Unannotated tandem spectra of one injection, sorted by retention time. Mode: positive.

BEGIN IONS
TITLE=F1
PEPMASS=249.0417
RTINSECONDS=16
249.042 999
147.013 488
129.003 370
189.026 364
143.020 183
145.015 143
161.026 136
191.015 120
115.042 91
131.006 89
207.035 80
165.967 63
244.018 62
159.012 56
144.028 54
192.033 54
116.065 53
84.044 51
146.042 51
161.069 51
177.033 51
216.109 51
230.115 51
120.067 45
216.083 45
221.082 45
233.151 45
126.057 44
148.011 44
190.028 44
191.043 44
168.061 42
84.080 40
171.013 40
98.062 38
112.896 38
END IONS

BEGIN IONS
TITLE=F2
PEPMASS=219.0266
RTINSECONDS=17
219.028 999
147.013 149
159.015 110
177.026 84
201.088 73
130.046 62
201.122 61
200.103 57
195.940 55
217.155 42
84.081 41
128.073 41
202.111 41
165.015 39
116.072 38
201.022 38
98.993 35
153.010 34
130.089 33
176.062 32
177.972 32
185.126 32
75.070 31
155.018 31
168.097 31
182.081 30
173.028 29
149.990 28
102.087 27
158.091 27
202.087 27
204.084 27
110.069 26
112.033 26
153.073 26
203.096 26
END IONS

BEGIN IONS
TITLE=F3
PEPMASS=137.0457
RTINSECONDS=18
137.046 999
119.035 43
121.040 34
110.034 8
END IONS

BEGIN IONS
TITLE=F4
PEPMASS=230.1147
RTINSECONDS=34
230.115 999
114.067 306
100.075 285
110.027 245
188.102 245
115.039 231
175.090 204
191.133 204
195.079 197
135.045 184
113.023 170
190.961 170
136.075 163
153.104 163
165.078 163
207.012 163
185.134 156
83.049 150
192.154 150
193.097 150
152.071 143
214.074 143
183.008 136
212.092 136
127.083 109
178.979 109
212.129 109
208.051 88
132.956 82
END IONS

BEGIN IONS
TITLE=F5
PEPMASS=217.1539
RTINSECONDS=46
217.153 999
202.147 207
86.096 200
199.104 193
177.079 186
102.040 179
186.130 172
173.985 137
117.067 119
172.132 119
87.041 112
141.050 109
189.066 102
114.091 98
200.127 98
116.071 91
134.070 91
143.992 91
173.121 91
191.999 91
112.996 84
127.038 84
128.066 84
139.042 84
155.113 84
170.080 84
157.133 81
171.116 81
198.124 81
132.100 77
147.103 74
182.076 74
84.044 70
112.078 70
125.987 70
130.049 70
END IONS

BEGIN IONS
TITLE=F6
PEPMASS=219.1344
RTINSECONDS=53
219.136 999
86.095 344
132.101 244
195.016 220
202.146 220
200.090 177
173.125 145
84.084 120
102.862 120
184.093 120
126.091 117
202.107 117
130.126 106
161.088 103
194.978 103
173.070 99
159.060 96
131.003 92
190.042 92
198.136 92
146.027 89
172.132 89
160.976 85
174.099 85
176.068 85
200.129 85
204.065 85
83.058 81
90.057 81
107.052 81
168.977 78
135.114 74
167.021 74
147.027 57
206.128 39
END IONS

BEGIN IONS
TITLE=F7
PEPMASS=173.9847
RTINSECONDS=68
128.105 999
173.981 968
158.003 815
150.024 784
155.977 661
129.099 507
136.038 492
165.011 461
138.062 446
162.006 446
114.057 369
156.035 353
83.046 338
113.965 338
139.073 338
155.105 323
155.070 307
156.982 292
132.956 231
149.963 184
END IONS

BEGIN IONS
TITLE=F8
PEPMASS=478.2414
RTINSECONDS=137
192.065 999
146.060 543
269.173 275
193.068 95
476.258 84
86.095 77
251.161 58
263.132 44
270.177 44
173.130 41
476.194 40
147.065 38
84.080 36
475.245 33
243.138 32
115.070 30
END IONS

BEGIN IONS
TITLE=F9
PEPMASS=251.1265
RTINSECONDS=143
251.125 999
86.096 231
170.127 149
84.080 138
233.103 120
95.048 114
219.144 114
242.195 105
143.097 103
206.073 103
243.085 103
227.130 100
241.152 97
147.111 94
160.031 94
193.087 94
244.156 88
154.073 85
204.107 85
231.155 85
120.077 82
122.088 82
202.014 82
207.116 82
244.196 82
235.102 79
238.029 79
181.116 76
205.064 76
241.055 76
113.114 73
118.071 73
160.071 73
209.015 73
93.046 70
102.048 70
END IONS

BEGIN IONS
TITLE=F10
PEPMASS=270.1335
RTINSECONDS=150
270.133 999
191.073 319
225.114 281
120.079 238
84.043 192
148.038 192
155.113 192
147.040 182
132.077 167
246.118 164
86.097 152
112.112 145
122.061 145
147.116 145
159.032 145
247.117 133
118.096 124
192.107 124
113.104 118
221.115 118
268.156 118
139.109 114
183.018 114
151.088 111
198.092 111
232.127 111
86.064 108
232.152 108
139.054 105
159.119 102
264.141 102
129.136 99
151.111 99
152.119 99
175.025 99
227.118 99
END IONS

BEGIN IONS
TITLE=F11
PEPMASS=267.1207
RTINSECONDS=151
267.122 999
130.087 125
146.098 114
129.101 84
132.078 84
202.123 77
222.219 66
138.060 63
150.069 61
159.116 61
226.157 61
190.090 59
220.131 59
227.042 59
142.026 57
169.091 57
185.110 57
212.065 57
257.168 57
86.093 55
228.060 55
137.038 54
145.093 54
152.072 54
204.137 54
179.034 52
180.079 52
227.115 52
161.130 50
185.074 50
204.090 50
220.096 50
225.124 50
129.069 48
218.155 48
260.049 48
END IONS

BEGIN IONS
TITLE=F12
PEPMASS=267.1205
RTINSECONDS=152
267.122 999
146.096 138
222.078 91
221.134 90
238.112 88
265.151 88
159.111 85
222.110 66
248.127 66
86.096 60
107.046 57
242.151 54
265.110 52
136.035 50
168.998 50
250.072 50
177.051 49
251.080 49
81.071 47
96.043 47
210.140 47
234.117 47
243.130 47
193.032 46
196.099 46
223.047 46
225.047 46
84.082 44
145.102 44
185.155 44
261.163 44
184.783 42
255.070 42
110.081 41
119.089 41
121.066 41
END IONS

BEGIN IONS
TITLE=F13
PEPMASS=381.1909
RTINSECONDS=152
381.190 999
86.097 395
379.237 380
183.119 346
263.142 312
152.057 297
215.140 292
120.078 283
121.102 273
379.181 273
272.171 268
200.119 253
214.083 253
363.171 249
271.172 244
253.157 234
364.270 229
289.185 224
365.175 224
158.904 214
199.073 214
225.163 214
357.198 214
317.142 200
96.043 195
145.077 195
266.222 195
328.164 195
252.104 190
173.099 185
249.105 185
370.702 185
223.147 180
346.151 180
159.099 175
209.049 175
END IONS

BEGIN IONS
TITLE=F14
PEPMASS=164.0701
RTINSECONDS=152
164.072 999
122.059 121
142.031 94
119.046 83
147.044 80
84.044 61
145.048 55
119.085 52
END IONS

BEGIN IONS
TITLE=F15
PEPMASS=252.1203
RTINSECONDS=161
252.118 999
219.159 168
120.077 155
139.106 148
151.085 145
130.089 141
206.093 135
250.136 131
182.135 128
134.096 121
169.061 114
179.114 114
217.151 114
193.096 111
236.116 111
244.080 108
98.095 104
206.054 104
136.077 98
209.084 94
108.046 87
129.101 87
231.065 87
241.047 87
93.070 84
145.099 84
165.098 84
229.037 84
140.069 81
166.124 81
184.076 81
195.086 81
225.122 81
128.069 77
156.078 77
221.097 77
END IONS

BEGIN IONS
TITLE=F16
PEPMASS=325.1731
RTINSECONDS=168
323.195 999
182.081 355
132.080 293
86.097 274
126.093 274
114.068 266
183.079 255
323.156 247
148.109 239
316.709 212
325.169 197
261.143 189
310.210 189
322.715 189
120.079 185
313.140 185
181.101 181
200.093 181
300.160 181
317.182 174
265.255 170
308.064 166
164.071 162
229.116 162
263.133 162
84.080 158
132.098 158
136.074 158
260.126 154
249.130 147
267.132 143
271.169 135
220.058 131
151.058 127
195.118 127
259.209 127
END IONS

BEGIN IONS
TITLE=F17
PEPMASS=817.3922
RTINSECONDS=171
358.124 999
457.195 568
817.392 564
229.083 456
245.074 398
799.387 271
361.204 267
343.198 219
686.312 212
686.289 201
330.132 194
230.112 146
228.133 141
359.128 115
585.247 113
362.220 93
799.335 83
233.149 81
458.205 81
586.249 81
344.181 74
586.191 73
800.362 72
202.116 68
212.107 66
429.210 66
231.117 64
295.055 64
800.418 63
200.134 62
326.165 62
185.058 61
814.313 59
229.056 58
360.135 58
246.088 57
END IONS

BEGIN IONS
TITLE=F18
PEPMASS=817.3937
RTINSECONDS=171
817.396 999
358.124 943
686.296 910
361.209 889
229.084 781
687.308 673
457.193 640
585.246 453
799.381 428
245.079 393
343.195 380
359.126 268
458.191 251
814.368 195
330.126 191
800.391 185
781.366 172
815.259 156
167.069 139
814.408 135
344.178 131
230.113 120
132.107 118
201.113 112
411.189 108
442.272 106
815.483 106
326.165 100
505.691 100
815.409 100
228.136 98
272.124 98
659.300 98
215.144 95
536.784 95
293.143 91
END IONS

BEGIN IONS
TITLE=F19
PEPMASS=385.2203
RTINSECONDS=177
385.216 999
365.194 698
383.198 460
347.185 351
340.152 308
166.086 251
283.162 212
348.187 212
232.143 208
194.049 189
86.095 182
301.156 182
366.223 179
182.041 172
238.169 152
367.211 152
277.086 146
185.125 139
107.048 136
329.170 136
364.653 136
368.249 136
219.147 132
192.064 129
366.174 129
187.110 126
169.125 122
267.050 122
341.099 122
356.104 122
368.748 122
181.104 119
239.052 119
311.180 119
321.177 119
129.102 116
END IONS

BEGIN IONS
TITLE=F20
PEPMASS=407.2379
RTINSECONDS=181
407.234 999
287.197 985
128.108 948
120.081 481
245.190 417
86.093 268
159.090 244
169.077 244
405.204 227
372.211 217
132.076 207
323.194 203
392.167 200
223.093 196
140.108 186
279.169 186
246.117 183
256.100 169
390.204 166
277.158 163
212.134 159
287.165 152
288.195 152
136.077 146
242.148 146
262.105 146
316.153 146
213.124 142
261.155 142
265.193 142
312.178 142
319.761 142
237.153 139
372.183 139
114.068 135
348.109 135
END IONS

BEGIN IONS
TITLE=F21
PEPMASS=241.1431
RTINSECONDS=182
241.141 999
195.133 206
224.131 189
133.106 182
159.120 168
121.105 164
129.055 164
205.145 140
234.101 140
186.213 126
102.055 122
120.089 122
217.163 115
79.098 112
187.053 112
157.056 108
126.055 105
204.032 105
84.081 101
174.098 101
179.156 101
230.083 101
147.111 94
170.088 94
237.079 94
95.043 91
212.111 91
91.053 87
129.090 87
176.142 87
191.086 84
200.046 84
230.040 84
143.081 80
163.073 80
213.025 80
END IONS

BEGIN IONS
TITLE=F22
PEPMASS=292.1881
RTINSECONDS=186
292.191 999
123.114 146
213.096 128
146.059 120
147.083 120
250.275 114
230.148 106
166.087 103
258.137 103
236.149 100
168.032 94
229.093 94
256.041 91
271.843 91
159.119 88
258.775 88
122.058 86
179.095 86
186.132 86
203.085 86
278.136 86
157.105 83
198.107 83
209.149 83
232.146 83
246.115 83
276.194 83
181.082 80
222.052 80
245.118 80
275.197 80
86.095 77
206.126 77
273.076 77
103.040 74
117.055 74
END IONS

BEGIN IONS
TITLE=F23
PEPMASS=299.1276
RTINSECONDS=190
281.121 999
179.071 579
282.119 444
133.063 343
239.112 288
297.147 243
173.058 232
107.048 219
84.082 194
245.115 177
263.109 177
161.062 166
297.199 160
107.083 156
205.084 153
187.070 146
167.038 142
121.061 139
141.062 132
167.106 132
187.118 128
194.096 128
247.085 125
211.080 118
124.108 114
208.119 114
236.095 114
253.124 114
297.096 114
281.073 111
134.083 108
131.086 104
149.100 104
226.087 104
150.973 101
261.081 97
END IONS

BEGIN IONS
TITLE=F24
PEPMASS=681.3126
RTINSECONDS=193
540.232 999
496.243 875
591.280 652
635.263 397
287.136 375
327.134 375
355.161 363
356.171 357
497.246 348
305.150 316
329.143 282
189.107 239
245.131 199
636.273 189
592.302 186
307.158 183
404.176 180
451.203 171
522.214 168
86.097 161
341.153 155
249.156 152
239.112 146
668.054 146
678.710 146
679.262 146
408.193 143
433.190 140
498.239 140
329.172 136
452.204 136
120.085 133
664.310 130
293.098 127
225.107 124
308.180 124
END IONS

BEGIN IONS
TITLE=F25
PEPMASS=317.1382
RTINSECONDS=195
281.115 999
107.049 300
179.072 244
255.172 244
299.203 231
97.030 224
229.139 208
126.054 185
132.095 175
255.118 175
299.141 175
167.110 155
283.117 148
170.077 142
207.062 142
205.086 135
157.102 132
149.060 129
234.121 129
86.096 125
209.091 125
233.113 122
245.078 122
308.187 122
152.071 115
189.043 115
300.192 115
134.060 112
196.018 112
274.115 112
287.683 112
160.132 109
145.103 105
175.134 105
205.121 105
239.183 105
END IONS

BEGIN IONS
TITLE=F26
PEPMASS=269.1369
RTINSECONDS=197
269.140 999
267.206 168
226.137 148
267.133 148
156.061 145
151.185 136
176.111 109
224.105 106
138.041 100
194.140 100
217.201 98
265.052 98
172.888 95
196.111 83
215.084 83
217.047 83
129.101 80
207.134 80
144.086 77
150.025 77
251.086 77
167.085 74
171.103 74
253.179 74
141.092 71
173.098 71
176.148 71
252.209 71
267.258 71
110.070 68
132.092 65
178.098 65
243.062 65
258.966 65
195.119 59
86.067 56
END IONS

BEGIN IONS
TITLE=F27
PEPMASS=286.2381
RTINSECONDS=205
286.240 999
268.225 225
267.111 213
133.100 161
269.229 161
178.126 149
170.119 140
269.186 137
169.023 125
149.072 112
249.093 112
243.121 109
120.081 106
130.073 106
154.056 106
168.090 103
221.117 100
243.095 100
165.055 97
226.182 97
87.045 94
128.072 94
128.107 94
226.151 94
239.120 94
132.075 91
208.091 85
222.220 85
242.090 85
265.190 85
267.148 85
129.054 82
213.129 82
184.174 79
201.059 79
197.161 76
END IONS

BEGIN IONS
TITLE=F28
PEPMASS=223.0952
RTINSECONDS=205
223.096 999
165.046 163
176.156 155
205.125 152
200.070 124
129.109 120
136.954 113
208.817 113
97.028 109
151.070 109
145.097 105
169.019 105
175.115 105
131.977 101
173.099 101
85.083 93
217.072 89
169.109 86
207.138 86
149.017 82
85.099 78
118.062 78
211.111 74
168.078 66
137.095 54
201.091 43
END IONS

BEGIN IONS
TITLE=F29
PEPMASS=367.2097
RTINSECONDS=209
367.207 999
347.178 366
322.150 336
365.690 271
365.199 267
349.199 250
137.053 233
302.785 233
303.187 228
365.136 220
81.069 211
196.121 202
323.130 181
347.142 181
362.680 172
143.085 168
245.148 168
331.190 168
189.081 164
243.077 164
267.121 159
289.147 159
312.684 159
330.111 159
347.717 155
350.145 155
209.094 151
277.185 151
347.079 151
359.178 151
84.081 146
247.131 146
293.189 146
122.062 142
239.002 142
256.127 142
END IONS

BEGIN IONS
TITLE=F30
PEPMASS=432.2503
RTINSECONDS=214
432.250 999
430.224 347
205.096 288
308.170 285
263.176 219
233.132 189
300.096 186
430.268 176
193.099 158
325.665 140
301.160 125
430.168 125
306.092 117
334.845 117
185.134 115
86.097 112
131.049 112
261.158 112
429.883 107
279.267 102
387.191 97
302.167 94
333.180 92
411.126 92
132.100 89
318.866 89
384.672 89
165.102 87
255.180 87
298.209 87
386.222 87
402.179 87
330.108 84
381.204 84
422.256 84
137.057 82
END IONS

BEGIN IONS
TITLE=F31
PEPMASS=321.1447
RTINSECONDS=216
304.120 999
194.084 841
301.151 802
166.083 689
319.157 521
148.079 502
319.223 497
305.119 413
258.113 409
273.157 369
286.105 271
184.064 266
259.121 251
265.195 251
298.161 246
216.102 236
200.105 231
225.094 231
167.092 221
195.082 217
230.116 212
278.085 207
174.096 197
185.078 197
149.104 192
139.830 187
143.087 182
289.150 177
290.158 177
190.089 172
196.144 172
279.172 172
138.055 167
188.070 167
189.145 167
214.125 167
END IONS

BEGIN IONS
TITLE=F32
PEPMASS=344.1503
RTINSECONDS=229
177.055 999
177.127 106
211.117 94
130.071 92
145.025 87
221.150 85
255.112 80
121.071 76
293.071 76
149.063 73
262.074 71
252.131 67
291.195 66
342.102 60
297.081 58
312.143 58
138.091 57
238.128 57
320.688 57
335.723 57
337.657 57
86.099 55
211.076 55
222.131 55
324.262 55
325.071 53
327.166 53
171.032 51
172.084 51
207.117 51
300.089 51
301.129 51
183.113 50
192.099 50
193.074 50
257.089 50
END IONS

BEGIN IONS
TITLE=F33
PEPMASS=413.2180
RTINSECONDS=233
411.237 999
395.203 870
237.077 770
177.055 581
377.203 522
147.045 422
311.152 393
261.135 343
181.014 318
137.060 288
255.092 288
411.181 244
239.085 239
271.168 234
83.083 229
93.070 214
311.200 214
292.120 199
357.191 194
279.076 184
411.711 184
267.141 179
300.209 179
95.051 174
235.142 174
299.156 174
377.278 174
195.039 169
326.119 169
408.184 169
104.054 164
130.074 164
177.096 164
257.037 164
280.060 164
317.207 164
END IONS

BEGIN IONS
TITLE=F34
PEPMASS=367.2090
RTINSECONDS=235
367.211 999
273.150 156
319.159 156
347.156 146
245.125 132
365.188 112
159.114 99
346.107 77
166.085 75
138.089 74
331.194 74
339.190 72
365.112 72
227.140 69
285.196 68
323.087 68
235.130 65
291.172 65
226.746 63
257.177 62
288.204 59
321.167 59
365.137 59
203.099 57
255.136 57
325.132 57
179.107 54
194.086 54
327.224 54
75.097 53
147.080 53
75.075 51
136.080 51
152.078 50
136.070 49
222.071 49
END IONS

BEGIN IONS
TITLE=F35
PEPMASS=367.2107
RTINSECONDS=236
367.206 999
319.164 845
166.086 707
231.147 427
291.169 392
365.155 389
301.152 373
347.146 350
365.192 321
320.171 286
289.184 263
274.158 260
213.135 218
273.116 215
331.191 190
291.116 186
181.100 183
199.114 180
175.075 177
348.223 164
349.197 157
124.015 154
148.076 151
225.124 148
273.147 148
167.096 141
143.088 138
161.131 138
154.050 135
321.197 135
321.224 135
341.097 135
350.196 129
302.159 125
325.139 125
130.085 119
END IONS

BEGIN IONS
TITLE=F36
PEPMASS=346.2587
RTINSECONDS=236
346.257 999
257.128 277
289.188 197
163.037 180
331.188 164
133.100 139
160.176 139
173.121 135
214.149 129
307.226 129
282.218 126
291.201 126
131.084 122
291.141 119
117.065 116
119.086 116
173.096 116
255.164 116
170.096 113
303.148 110
121.104 106
171.205 106
326.175 106
211.017 103
256.824 103
324.142 103
113.096 97
183.107 97
196.130 97
222.142 97
322.859 97
125.095 93
321.059 93
84.083 90
117.034 90
147.045 90
END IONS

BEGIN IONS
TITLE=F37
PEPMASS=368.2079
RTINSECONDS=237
366.195 999
267.175 834
331.187 706
302.160 598
313.179 598
366.238 560
316.183 439
303.198 420
166.086 414
285.190 382
348.160 382
228.104 363
349.709 312
149.058 306
320.170 306
165.071 280
225.113 280
160.119 267
312.340 267
198.996 261
320.080 255
331.083 255
349.195 248
315.202 229
356.107 229
156.077 223
222.149 223
309.077 223
339.208 223
165.142 210
217.073 210
292.179 210
307.194 210
359.828 210
163.075 204
173.098 204
END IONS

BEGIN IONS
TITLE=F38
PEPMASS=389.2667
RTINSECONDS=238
389.271 999
371.262 746
353.247 666
204.162 601
104.070 507
387.143 500
387.189 485
369.240 456
373.201 456
273.192 427
350.211 420
372.277 420
156.075 398
121.100 362
164.070 362
276.184 355
313.152 340
197.133 326
343.189 326
148.074 319
230.113 311
253.191 311
355.245 311
148.109 297
201.125 297
318.231 297
326.122 290
372.192 290
211.147 282
321.235 282
370.254 275
387.235 275
244.151 268
250.173 268
381.124 268
95.049 261
END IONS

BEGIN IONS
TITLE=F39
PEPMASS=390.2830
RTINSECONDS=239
390.283 999
104.068 625
388.202 272
371.264 230
353.248 219
184.074 215
265.071 212
86.094 208
311.207 201
312.124 201
276.174 198
388.159 180
149.104 162
341.689 162
352.357 162
204.172 159
354.250 155
190.101 152
105.070 148
237.116 145
159.123 138
274.127 138
283.241 138
314.220 138
344.125 138
173.145 134
179.105 127
89.047 124
335.232 124
373.209 124
387.161 124
172.126 120
208.090 120
293.075 120
125.090 117
149.137 117
END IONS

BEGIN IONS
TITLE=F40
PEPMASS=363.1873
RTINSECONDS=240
238.109 999
361.202 340
149.023 282
150.055 279
189.087 237
245.116 217
213.125 175
307.254 172
239.109 165
319.149 149
136.077 143
267.173 140
337.939 140
361.132 140
217.120 136
303.211 136
327.143 136
166.089 133
277.144 133
299.160 133
145.064 130
309.213 126
347.182 126
324.142 123
269.129 117
273.150 117
327.249 117
344.168 117
93.066 114
194.083 107
318.163 107
348.242 107
83.050 104
116.074 104
174.151 104
215.069 104
END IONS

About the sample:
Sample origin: Mus musculus
Acquired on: maXis
Preparation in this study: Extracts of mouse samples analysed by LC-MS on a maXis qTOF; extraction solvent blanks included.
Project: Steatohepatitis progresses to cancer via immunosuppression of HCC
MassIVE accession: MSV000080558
